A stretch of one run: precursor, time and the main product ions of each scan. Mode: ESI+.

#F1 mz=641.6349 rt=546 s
    288.049; 11
    306.110; 10
    336.178; 5
    354.190; 4
    423.137; 3
    424.182; 3
    441.245; 3
    480.307; 4
    492.248; 8
    493.185; 3
    536.152; 3
    597.258; 25
    598.233; 11
    599.223; 3
    613.155; 4
    623.225; 100
    624.235; 31
    625.173; 11

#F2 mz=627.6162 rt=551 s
    185.052; 8
    209.187; 5
    272.095; 9
    273.073; 9
    290.067; 14
    310.229; 6
    338.220; 23
    339.243; 4
    356.266; 7
    425.277; 5
    481.234; 5
    522.279; 11
    523.270; 5
    582.263; 23
    583.260; 10
    609.306; 14
    610.234; 100
    611.231; 32

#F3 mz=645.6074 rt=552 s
    272.103; 2
    273.081; 2
    290.099; 7
    308.121; 7
    309.117; 2
    338.140; 2
    401.180; 2
    495.262; 2
    510.104; 2
    540.267; 3
    541.263; 1
    600.301; 3
    601.332; 2
    609.212; 3
    626.260; 21
    627.264; 100
    628.244; 47
    629.221; 4

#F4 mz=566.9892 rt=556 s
    273.040; 3
    277.088; 3
    353.084; 2
    441.091; 30
    442.047; 9
    443.166; 4
    513.057; 5
    514.090; 2
    529.029; 17
    530.030; 6
    530.230; 4
    530.645; 2
    531.078; 67
    532.050; 30
    547.091; 82
    548.087; 39
    549.072; 100
    550.068; 41

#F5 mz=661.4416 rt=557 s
    324.132; 16
    338.150; 16
    425.278; 11
    498.178; 12
    532.210; 8
    556.200; 8
    598.267; 11
    615.284; 20
    616.340; 11
    625.183; 13
    626.230; 19
    627.224; 7
    633.247; 28
    634.193; 13
    642.262; 22
    643.211; 100
    644.183; 19
    645.342; 12

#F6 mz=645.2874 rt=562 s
    272.043; 3
    290.063; 10
    291.084; 1
    308.156; 3
    309.056; 1
    310.350; 2
    317.135; 1
    338.203; 2
    356.148; 1
    540.222; 4
    599.304; 2
    600.355; 1
    609.279; 2
    625.294; 4
    626.368; 3
    627.285; 100
    628.235; 34
    629.376; 1

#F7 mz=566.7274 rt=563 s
    276.856; 2
    379.123; 2
    424.063; 2
    441.040; 3
    453.066; 3
    485.207; 2
    503.096; 3
    513.134; 7
    521.171; 2
    529.112; 5
    531.085; 81
    532.077; 21
    533.107; 3
    539.068; 6
    547.069; 35
    548.084; 16
    549.069; 100
    550.055; 27

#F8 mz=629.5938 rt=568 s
    274.068; 31
    275.044; 45
    292.072; 69
    293.029; 11
    298.115; 11
    338.176; 25
    356.203; 16
    425.238; 23
    496.208; 17
    497.318; 11
    524.231; 46
    525.209; 15
    542.207; 13
    585.241; 11
    603.220; 13
    611.293; 100
    612.237; 100
    613.228; 29

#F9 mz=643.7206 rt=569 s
    226.160; 3
    270.038; 2
    288.070; 13
    289.084; 3
    306.050; 10
    338.170; 4
    425.212; 4
    482.202; 3
    494.199; 5
    538.228; 2
    598.211; 4
    599.221; 23
    599.348; 3
    600.293; 8
    615.303; 5
    625.227; 100
    626.250; 34
    627.204; 6

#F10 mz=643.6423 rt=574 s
    226.225; 2
    288.074; 16
    289.054; 3
    306.033; 9
    338.171; 5
    356.196; 3
    425.268; 5
    482.252; 7
    494.257; 4
    495.239; 2
    538.303; 3
    598.258; 3
    599.267; 27
    600.286; 9
    615.300; 3
    625.233; 100
    626.241; 33
    627.202; 5

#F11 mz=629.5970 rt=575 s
    274.079; 31
    275.054; 44
    292.057; 52
    293.101; 7
    310.219; 11
    338.217; 21
    356.240; 12
    425.228; 15
    496.382; 9
    497.251; 7
    524.250; 26
    525.187; 9
    542.242; 12
    584.255; 6
    601.271; 20
    611.280; 100
    612.226; 93
    613.212; 22

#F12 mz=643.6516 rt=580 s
    226.207; 3
    288.068; 15
    289.062; 6
    306.065; 11
    338.118; 5
    425.240; 4
    443.257; 2
    482.226; 4
    494.301; 8
    538.204; 2
    598.058; 2
    599.244; 25
    600.271; 7
    601.243; 3
    615.244; 4
    625.261; 100
    626.251; 37
    627.220; 7

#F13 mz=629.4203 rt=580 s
    274.119; 19
    275.094; 43
    276.101; 9
    292.084; 46
    310.227; 6
    338.207; 24
    356.165; 11
    425.199; 21
    494.242; 8
    496.285; 13
    524.324; 20
    542.090; 6
    585.363; 6
    601.255; 17
    610.243; 6
    611.238; 100
    612.239; 85
    613.264; 20

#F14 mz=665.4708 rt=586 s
    328.012; 7
    335.047; 8
    360.206; 16
    443.173; 11
    461.210; 9
    491.131; 5
    504.239; 10
    516.237; 30
    517.215; 13
    534.243; 100
    535.227; 29
    536.177; 8
    560.213; 13
    561.199; 6
    621.234; 22
    622.307; 8
    647.204; 13
    648.284; 4

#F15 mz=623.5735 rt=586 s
    351.087; 8
    369.112; 33
    370.067; 6
    423.182; 100
    424.236; 16
    441.164; 13
    477.208; 42
    478.181; 5
    495.235; 33
    496.238; 10
    551.161; 68
    552.161; 16
    569.171; 59
    570.145; 11
    571.138; 4
    603.169; 3
    604.262; 4
    606.022; 4

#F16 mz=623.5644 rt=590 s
    360.172; 10
    369.078; 40
    423.144; 100
    424.241; 18
    441.188; 22
    477.239; 46
    482.221; 21
    495.204; 63
    496.263; 11
    534.200; 37
    535.236; 28
    551.175; 69
    552.162; 16
    569.174; 82
    570.151; 13
    605.320; 18
    606.148; 10
    607.209; 14

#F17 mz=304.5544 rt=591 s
    145.178; 7
    152.991; 8
    170.209; 8
    193.036; 7
    207.079; 8
    212.215; 100
    213.223; 19
    229.269; 6
    237.112; 7
    243.167; 9
    257.055; 5
    271.042; 5
    285.146; 47
    285.999; 5
    286.178; 6
    287.162; 7
    288.022; 12
    289.912; 11

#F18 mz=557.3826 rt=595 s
    233.040; 22
    234.030; 8
    261.017; 100
    262.005; 32
    263.007; 12
    277.012; 12
    277.992; 4
    293.018; 11
    319.050; 17
    320.079; 12
    333.080; 6
    351.097; 10
    421.038; 6
    439.019; 12
    466.990; 17
    467.986; 4
    525.046; 22
    525.989; 5

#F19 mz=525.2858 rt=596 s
    276.982; 75
    277.963; 26
    284.064; 10
    291.030; 17
    319.052; 100
    320.095; 84
    336.979; 21
    362.998; 22
    416.012; 14
    437.067; 17
    465.081; 20
    479.084; 19
    480.157; 19
    482.969; 43
    489.076; 12
    506.976; 59
    507.293; 10
    508.009; 36

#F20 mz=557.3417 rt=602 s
    233.035; 25
    233.933; 8
    261.017; 100
    262.012; 40
    263.021; 16
    276.979; 10
    279.186; 17
    319.070; 14
    320.011; 8
    421.064; 9
    438.981; 9
    466.989; 22
    468.005; 9
    521.311; 13
    525.044; 13
    539.380; 17
    540.312; 13
    541.025; 20

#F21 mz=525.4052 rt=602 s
    301.092; 15
    319.060; 48
    320.025; 11
    321.083; 11
    335.016; 14
    343.162; 12
    461.220; 10
    475.203; 11
    479.070; 9
    482.941; 24
    489.206; 23
    490.246; 17
    493.235; 9
    494.015; 9
    506.201; 20
    507.261; 100
    508.344; 38
    509.247; 26

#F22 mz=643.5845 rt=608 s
    226.207; 3
    269.085; 3
    288.045; 20
    289.046; 4
    292.107; 3
    306.086; 9
    338.313; 4
    425.272; 4
    482.351; 3
    494.308; 5
    510.267; 3
    598.228; 3
    599.323; 29
    600.271; 9
    615.279; 5
    625.254; 100
    626.245; 36
    627.218; 9

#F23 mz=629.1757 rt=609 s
    274.064; 20
    275.097; 40
    290.032; 9
    292.121; 35
    310.186; 10
    338.182; 18
    425.259; 16
    426.224; 28
    496.281; 14
    524.255; 23
    542.113; 6
    593.310; 6
    601.262; 12
    609.173; 11
    610.207; 25
    611.259; 100
    612.251; 78
    613.210; 12

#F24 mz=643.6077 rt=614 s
    226.233; 4
    288.082; 12
    289.065; 3
    306.075; 12
    338.273; 3
    425.244; 3
    469.120; 2
    482.241; 3
    494.244; 4
    495.230; 2
    538.267; 3
    598.266; 3
    599.279; 21
    600.287; 11
    615.284; 2
    625.247; 100
    626.238; 32
    627.224; 6

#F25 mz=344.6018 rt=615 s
    102.086; 52
    103.103; 3
    118.076; 2
    120.129; 100
    121.105; 6
    159.087; 1
    163.106; 1
    216.147; 1
    242.209; 1
    256.268; 2
    268.180; 3
    275.147; 1
    282.232; 3
    298.157; 4
    300.299; 97
    301.294; 13
    325.288; 2
    326.390; 1

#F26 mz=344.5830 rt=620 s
    102.116; 45
    103.096; 7
    120.113; 100
    129.123; 7
    237.126; 5
    254.991; 3
    257.116; 3
    265.179; 5
    271.197; 6
    273.170; 6
    297.230; 9
    300.314; 72
    301.323; 16
    309.175; 6
    325.163; 17
    326.237; 7
    326.932; 6
    327.189; 24

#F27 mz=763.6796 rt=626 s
    441.124; 9
    467.234; 21
    468.250; 12
    545.194; 10
    563.145; 9
    651.229; 100
    652.270; 51
    653.263; 9
    665.286; 10
    691.237; 28
    719.325; 67
    720.257; 23
    743.395; 26
    744.147; 9
    744.405; 13
    745.285; 21
    746.312; 17
    761.429; 12

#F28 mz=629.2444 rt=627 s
    274.069; 19
    275.079; 29
    290.127; 10
    292.089; 28
    338.232; 16
    356.295; 11
    425.200; 11
    496.288; 17
    524.254; 19
    542.248; 10
    583.274; 11
    585.313; 12
    601.295; 15
    609.326; 12
    610.259; 37
    611.228; 100
    612.227; 77
    613.256; 20

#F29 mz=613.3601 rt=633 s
    226.223; 19
    258.099; 28
    259.061; 91
    260.080; 33
    276.063; 95
    338.127; 59
    356.146; 69
    409.209; 45
    410.191; 14
    427.290; 14
    496.226; 51
    524.248; 85
    542.228; 100
    543.196; 29
    569.258; 30
    585.277; 49
    595.261; 53
    596.224; 46

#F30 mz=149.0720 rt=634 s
    105.072; 100
    129.022; 7

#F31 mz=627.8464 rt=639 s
    226.155; 34
    245.023; 24
    272.047; 53
    275.053; 39
    290.063; 90
    292.101; 31
    310.152; 32
    338.146; 60
    494.202; 54
    556.138; 35
    583.273; 100
    584.219; 39
    599.279; 33
    608.225; 44
    609.266; 35
    610.321; 50
    611.240; 88
    612.234; 32

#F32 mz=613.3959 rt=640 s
    259.084; 51
    276.118; 53
    317.204; 18
    338.190; 35
    484.222; 20
    496.198; 26
    497.241; 20
    524.249; 32
    542.224; 26
    580.262; 22
    581.113; 23
    585.329; 17
    593.292; 51
    594.167; 89
    595.256; 100
    596.052; 21
    596.238; 30
    597.273; 44

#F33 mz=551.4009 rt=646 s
    257.108; 1
    259.040; 1
    365.100; 1
    409.121; 4
    515.130; 13
    516.106; 4
    517.138; 1
    533.094; 100
    534.089; 38
    535.080; 5

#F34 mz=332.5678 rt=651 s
    240.244; 100
    241.260; 10
    313.238; 17
    314.319; 4
    315.056; 1

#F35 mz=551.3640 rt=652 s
    236.989; 6
    239.010; 3
    287.154; 3
    343.111; 7
    344.239; 5
    393.176; 24
    394.175; 17
    395.102; 6
    425.075; 11
    426.091; 24
    427.111; 6
    514.219; 3
    515.134; 12
    516.044; 6
    519.265; 3
    532.056; 53
    533.059; 100
    534.056; 33

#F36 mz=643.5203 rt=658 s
    226.125; 3
    267.975; 3
    288.029; 10
    306.043; 13
    310.229; 3
    425.201; 5
    443.264; 3
    482.295; 5
    483.236; 3
    494.223; 6
    495.324; 4
    538.213; 5
    599.279; 29
    600.180; 5
    615.203; 5
    625.230; 100
    626.261; 46
    627.241; 7

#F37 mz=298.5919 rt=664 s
    127.053; 67
    153.147; 16
    169.115; 10
    179.873; 23
    183.177; 16
    188.957; 11
    211.053; 31
    214.209; 18
    245.272; 11
    253.053; 19
    258.147; 10
    263.209; 9
    269.286; 17
    279.121; 100
    280.003; 37
    281.116; 17
    287.900; 11
    296.116; 23

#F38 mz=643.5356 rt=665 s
    209.226; 2
    226.170; 3
    288.017; 13
    289.033; 3
    306.061; 12
    338.124; 4
    482.250; 6
    483.319; 4
    494.209; 4
    538.250; 4
    562.379; 6
    598.213; 3
    599.262; 28
    600.282; 9
    615.256; 3
    625.263; 100
    626.255; 27
    627.256; 10

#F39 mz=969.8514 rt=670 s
    498.192; 1
    510.249; 2
    515.086; 1
    516.106; 1
    543.128; 6
    551.173; 2
    561.186; 54
    562.183; 11
    579.167; 100
    580.151; 17
    951.484; 15
    952.516; 7
    963.399; 2
    964.350; 2

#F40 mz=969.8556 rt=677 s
    328.130; 2
    414.087; 2
    495.249; 18
    496.222; 5
    497.292; 5
    510.198; 2
    531.266; 2
    543.180; 6
    561.179; 58
    562.226; 8
    579.180; 100
    580.208; 16
    735.322; 2
    923.666; 2
    925.426; 3
    949.388; 3
    951.507; 15
    952.563; 7

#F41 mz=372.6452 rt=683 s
    120.089; 91
    223.178; 11
    249.210; 12
    283.208; 12
    285.125; 11
    303.212; 14
    310.344; 13
    317.125; 19
    322.245; 12
    325.053; 10
    328.305; 100
    329.311; 32
    341.002; 17
    353.168; 32
    354.338; 31
    355.124; 28
    355.925; 20
    363.774; 15

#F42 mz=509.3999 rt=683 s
    351.159; 2
    415.234; 2
    417.271; 3
    427.300; 3
    433.249; 9
    435.243; 8
    436.402; 3
    445.250; 2
    446.290; 3
    451.243; 4
    455.256; 7
    456.256; 5
    463.313; 4
    473.262; 43
    474.303; 15
    489.340; 2
    491.251; 100
    492.261; 29

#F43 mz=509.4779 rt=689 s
    335.164; 3
    417.200; 4
    433.265; 5
    434.196; 3
    435.227; 5
    445.280; 4
    446.292; 2
    447.243; 3
    451.264; 2
    455.274; 6
    456.251; 3
    464.322; 3
    473.271; 42
    474.296; 13
    490.265; 5
    491.251; 100
    492.273; 27
    493.280; 3

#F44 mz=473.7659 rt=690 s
    293.165; 16
    305.174; 33
    307.135; 6
    310.341; 6
    311.235; 8
    325.195; 7
    345.192; 6
    437.208; 14
    438.353; 11
    439.130; 7
    440.317; 7
    441.205; 7
    443.146; 6
    454.273; 30
    455.230; 100
    456.226; 28
    457.239; 46
    466.284; 6

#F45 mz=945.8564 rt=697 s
    414.250; 1
    499.194; 1
    510.181; 2
    533.109; 2
    543.157; 3
    561.187; 57
    562.161; 11
    579.148; 100
    580.151; 19
    910.231; 1
    925.450; 1
    927.552; 11
    928.465; 6

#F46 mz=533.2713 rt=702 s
    369.184; 15
    370.137; 6
    374.101; 3
    405.133; 7
    406.113; 6
    419.199; 5
    433.117; 100
    434.140; 34
    435.105; 9
    447.108; 23
    448.193; 15
    449.147; 7
    461.209; 4
    475.099; 4
    477.199; 19
    478.254; 8
    489.141; 12
    490.195; 5

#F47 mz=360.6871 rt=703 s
    106.084; 2
    180.219; 4
    181.174; 4
    183.111; 2
    213.172; 2
    230.088; 3
    268.280; 100
    269.318; 20
    270.328; 2
    287.241; 2
    289.146; 2
    301.053; 2
    324.147; 2
    325.097; 3
    327.224; 7
    328.245; 5
    341.299; 12
    343.192; 3

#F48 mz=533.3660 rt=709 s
    349.156; 12
    351.273; 5
    369.167; 12
    405.109; 5
    406.092; 6
    433.130; 76
    434.129; 34
    447.163; 15
    448.106; 15
    449.142; 6
    453.211; 10
    477.162; 13
    487.320; 8
    489.252; 13
    513.296; 5
    514.278; 15
    515.302; 19
    531.365; 100

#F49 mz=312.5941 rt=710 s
    117.053; 47
    123.051; 88
    125.066; 66
    136.147; 45
    171.069; 78
    180.928; 57
    181.898; 73
    224.897; 34
    227.057; 48
    233.112; 38
    252.965; 43
    256.178; 43
    261.169; 50
    264.085; 98
    265.144; 87
    284.294; 100
    293.091; 41
    294.222; 52

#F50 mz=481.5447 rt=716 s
    195.983; 1
    283.116; 6
    325.147; 1
    355.171; 100
    356.162; 20
    357.197; 4
    362.013; 2
    371.295; 1
    383.231; 6
    407.214; 1
    421.226; 2
    427.201; 2
    450.330; 2
    451.236; 2
    462.274; 4
    463.311; 7
    464.288; 3
    465.303; 17

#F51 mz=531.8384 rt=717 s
    351.150; 50
    352.265; 23
    411.231; 15
    433.123; 38
    434.187; 26
    453.253; 100
    454.252; 40
    467.195; 21
    469.158; 15
    473.256; 41
    477.185; 17
    487.306; 35
    489.169; 21
    495.289; 14
    512.316; 19
    513.198; 27
    514.289; 33
    515.152; 22

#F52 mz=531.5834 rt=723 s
    315.993; 32
    351.214; 32
    373.130; 31
    399.152; 26
    432.178; 26
    433.154; 100
    455.220; 29
    473.222; 82
    476.390; 30
    477.206; 26
    487.200; 25
    489.287; 27
    495.226; 33
    512.186; 35
    513.141; 41
    514.164; 35
    515.174; 43
    519.304; 34

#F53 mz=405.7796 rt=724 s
    193.127; 12
    199.061; 13
    213.131; 8
    225.065; 9
    249.104; 18
    251.100; 100
    252.127; 28
    275.121; 9
    277.078; 15
    289.156; 10
    303.104; 15
    305.126; 79
    306.111; 18
    307.208; 30
    317.158; 21
    387.224; 32
    388.225; 12
    389.230; 23

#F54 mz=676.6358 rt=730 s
    218.074; 13
    219.086; 4
    232.124; 9
    236.047; 5
    336.161; 86
    337.177; 14
    350.175; 47
    351.155; 9
    354.129; 10
    368.206; 4
    449.218; 13
    463.231; 33
    464.233; 6
    549.267; 51
    550.245; 10
    563.243; 100
    564.244; 27
    565.180; 2

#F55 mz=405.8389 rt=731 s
    199.122; 24
    213.030; 33
    251.056; 92
    252.121; 25
    253.082; 21
    263.135; 24
    267.113; 82
    289.189; 40
    303.124; 35
    305.173; 100
    307.142; 47
    309.136; 37
    317.187; 34
    363.224; 24
    387.285; 53
    388.226; 31
    389.175; 38
    391.231; 62

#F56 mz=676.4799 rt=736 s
    336.127; 76
    337.111; 20
    350.125; 42
    449.160; 14
    463.126; 24
    463.368; 13
    467.243; 15
    481.177; 28
    495.185; 60
    495.349; 16
    496.267; 21
    549.259; 37
    563.274; 100
    564.342; 20
    639.133; 14
    657.343; 39
    658.366; 17
    659.332; 25

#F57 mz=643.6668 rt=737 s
    288.082; 13
    288.965; 3
    306.099; 9
    307.128; 2
    338.169; 7
    425.219; 3
    482.224; 4
    494.261; 9
    498.234; 2
    581.244; 2
    597.213; 2
    598.376; 5
    599.281; 32
    600.310; 11
    601.326; 3
    625.230; 100
    626.225; 33
    627.167; 7

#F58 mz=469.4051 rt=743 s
    174.991; 10
    275.025; 10
    299.190; 28
    325.155; 100
    326.195; 12
    343.169; 17
    355.196; 14
    387.321; 14
    404.178; 10
    412.022; 9
    422.247; 10
    423.179; 12
    435.292; 10
    436.267; 9
    437.305; 11
    450.243; 10
    451.192; 22
    452.261; 13

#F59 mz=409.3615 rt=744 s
    195.068; 4
    199.049; 1
    209.085; 1
    211.109; 6
    225.087; 2
    227.100; 2
    251.150; 2
    267.144; 19
    268.113; 100
    269.122; 35
    270.187; 3
    321.100; 2
    369.055; 3
    381.232; 4
    389.237; 2
    390.152; 2
    391.242; 5
    392.281; 2

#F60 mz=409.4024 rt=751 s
    175.146; 8
    182.997; 7
    211.061; 54
    212.141; 14
    225.086; 12
    237.134; 7
    241.057; 7
    251.179; 8
    267.114; 18
    268.102; 80
    269.124; 100
    270.117; 13
    284.160; 9
    285.035; 8
    296.149; 7
    390.258; 9
    391.246; 41
    392.218; 12

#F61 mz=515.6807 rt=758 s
    231.090; 3
    347.228; 1
    348.312; 2
    349.844; 2
    350.210; 100
    350.710; 32
    351.215; 14
    351.756; 3
    352.215; 5
    391.290; 3
    395.274; 35
    396.266; 6
    397.299; 2
    404.092; 1
    404.418; 6
    435.338; 7
    436.321; 3
    496.313; 3

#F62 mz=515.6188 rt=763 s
    350.175; 72
    350.681; 23
    351.197; 17
    395.264; 100
    396.321; 22
    413.271; 9
    415.233; 11
    435.317; 83
    436.338; 26
    439.265; 15
    457.313; 47
    471.236; 18
    481.341; 11
    496.177; 10
    496.493; 10
    497.360; 20
    498.032; 10
    499.259; 20

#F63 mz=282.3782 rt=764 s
    109.091; 10
    111.064; 7
    123.085; 10
    125.079; 10
    135.051; 13
    149.139; 29
    151.059; 12
    163.132; 15
    177.149; 13
    191.240; 12
    212.240; 7
    240.155; 7
    245.153; 28
    247.212; 100
    248.277; 9
    263.180; 50
    265.195; 90
    266.240; 9

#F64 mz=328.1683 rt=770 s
    117.045; 34
    129.092; 48
    131.112; 27
    143.056; 30
    145.088; 33
    146.102; 20
    157.069; 27
    159.100; 29
    171.088; 61
    172.100; 19
    185.108; 100
    186.122; 31
    199.067; 36
    200.137; 29
    213.092; 22
    223.114; 21
    299.170; 62
    311.218; 19

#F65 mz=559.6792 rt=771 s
    379.194; 18
    381.188; 12
    413.370; 11
    419.224; 14
    439.278; 81
    440.374; 20
    478.304; 10
    479.317; 52
    487.269; 12
    497.224; 14
    523.227; 15
    525.287; 29
    528.238; 11
    540.368; 100
    541.291; 34
    541.593; 16
    542.340; 50
    543.275; 23

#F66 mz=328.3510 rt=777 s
    117.081; 22
    129.078; 31
    131.060; 14
    143.116; 19
    144.055; 11
    145.105; 21
    157.080; 22
    159.070; 10
    171.104; 29
    173.074; 10
    185.129; 55
    186.171; 30
    199.095; 20
    200.140; 26
    299.153; 47
    300.199; 17
    311.260; 100
    312.270; 20

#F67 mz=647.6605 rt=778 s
    239.107; 3
    309.182; 3
    347.063; 3
    385.219; 5
    441.312; 15
    442.261; 2
    527.378; 100
    528.355; 30
    529.395; 6
    567.333; 13
    591.201; 5
    591.419; 3
    592.171; 3
    603.270; 3
    609.265; 2
    611.318; 5
    628.395; 9
    629.355; 8

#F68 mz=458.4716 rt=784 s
    212.226; 32
    213.215; 3
    323.236; 1
    343.241; 1
    366.424; 100
    367.436; 26
    368.441; 4
    381.206; 1
    385.242; 1
    411.275; 2
    439.285; 4
    440.112; 1
    441.245; 3
    442.235; 1

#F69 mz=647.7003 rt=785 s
    291.071; 15
    347.198; 11
    385.218; 21
    441.222; 46
    442.217; 13
    516.367; 9
    527.313; 44
    528.477; 8
    591.354; 17
    592.343; 18
    611.341; 100
    612.403; 25
    613.396; 18
    628.245; 20
    628.458; 12
    629.347; 21
    630.558; 9
    631.483; 8

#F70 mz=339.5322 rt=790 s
    157.086; 4
    171.163; 4
    177.150; 4
    181.173; 4
    195.168; 5
    199.140; 7
    209.190; 6
    213.104; 8
    227.132; 8
    237.190; 4
    241.209; 8
    255.219; 11
    269.162; 8
    283.171; 6
    303.288; 37
    304.273; 9
    321.308; 100
    322.294; 24

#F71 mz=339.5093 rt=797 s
    126.897; 6
    135.120; 7
    149.116; 5
    163.117; 5
    171.065; 4
    177.220; 5
    185.147; 6
    191.062; 6
    213.010; 4
    227.152; 11
    241.212; 12
    255.183; 11
    269.137; 7
    283.229; 5
    303.249; 26
    304.287; 6
    321.303; 100
    322.317; 25

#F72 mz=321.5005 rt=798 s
    109.091; 7
    110.022; 5
    121.082; 6
    125.006; 8
    137.066; 6
    207.178; 6
    223.054; 10
    233.182; 15
    259.027; 7
    289.147; 7
    290.078; 6
    302.274; 9
    302.870; 6
    303.223; 100
    303.374; 20
    304.104; 10
    304.337; 5
    311.008; 6

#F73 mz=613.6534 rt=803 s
    215.804; 3
    287.175; 5
    297.132; 5
    305.094; 6
    317.109; 4
    331.124; 100
    332.155; 16
    403.115; 8
    404.085; 3
    459.251; 5
    485.181; 3
    501.367; 3
    525.367; 10
    526.279; 5
    576.228; 4
    577.182; 3
    595.409; 8
    596.447; 4

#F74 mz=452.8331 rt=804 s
    184.205; 6
    310.359; 14
    311.295; 4
    312.353; 100
    313.348; 16
    314.379; 4
    369.043; 7
    391.306; 4
    406.298; 8
    410.131; 2
    411.175; 21
    412.118; 7
    413.150; 4
    421.197; 2
    433.316; 3
    434.249; 3
    435.341; 5
    436.833; 2

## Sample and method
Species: Fungi
Instrument: amaZon X
Preparation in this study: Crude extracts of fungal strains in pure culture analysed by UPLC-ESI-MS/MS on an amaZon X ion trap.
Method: UPLC-ESI-MS/MS, amaZon X
Setting: root endosphere isolate
Material: crude extract of pure fungal culture
Study: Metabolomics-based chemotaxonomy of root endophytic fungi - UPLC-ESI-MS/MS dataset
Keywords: Endophytes, Fungi
